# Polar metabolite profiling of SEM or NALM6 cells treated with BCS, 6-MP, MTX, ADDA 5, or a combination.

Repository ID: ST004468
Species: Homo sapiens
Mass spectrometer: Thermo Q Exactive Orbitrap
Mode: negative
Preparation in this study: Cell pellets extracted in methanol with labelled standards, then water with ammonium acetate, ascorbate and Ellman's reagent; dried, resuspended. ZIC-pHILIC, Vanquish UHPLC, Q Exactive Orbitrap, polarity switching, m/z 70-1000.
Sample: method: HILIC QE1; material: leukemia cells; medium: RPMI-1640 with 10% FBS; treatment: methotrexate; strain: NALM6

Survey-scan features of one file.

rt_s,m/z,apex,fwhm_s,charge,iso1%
292,414.087,5.6e5,5,-,-
292,243.061,4.1e5,5,-,-
293,625.950,5.5e6,6,-,-
293,394.931,1.9e6,8,-,-
293,492.933,1.3e6,5,-,-
293,627.946,7.3e5,4,-,-
293,395.993,4.4e5,5,-,-
294,106.996,6.4e6,8,-,-
294,137.105,4.2e6,10,-,-
294,167.994,3.7e6,6,-,-
294,94.981,2.1e6,8,-,-
294,185.987,1.6e6,6,-,-
294,85.030,1.3e6,6,-,-
294,87.009,8.2e5,6,-,-
294,294.994,6.9e5,5,-,-
295,395.015,4.5e5,4,-,-
295,595.982,4.1e5,14,-,-
295,182.010,7.1e6,16,1,10
295,269.039,7.1e6,7,-,-
295,233.030,6.4e6,6,1,8
295,213.982,5.5e6,24,-,-
295,272.003,4.0e6,6,1,11
295,101.024,3.4e6,8,-,-
295,586.993,3.3e6,19,-,-
295,350.010,3.2e6,7,-,-
295,351.012,3.2e6,5,1,16
295,416.947,3.0e6,3,1,12
295,123.015,2.8e6,6,-,-
295,347.043,2.7e6,5,1,13
295,111.009,2.4e6,8,-,-
295,229.977,2.2e6,5,-,-
295,170.010,2.1e6,6,-,-
295,249.062,2.1e6,10,-,-
295,380.987,2.0e6,5,-,-
295,382.966,1.9e6,7,-,-
295,379.979,1.8e6,10,-,-
295,154.981,1.8e6,8,-,-
295,261.966,1.5e6,3,-,-
295,255.234,1.5e6,10,-,-
295,306.019,1.3e6,7,-,-
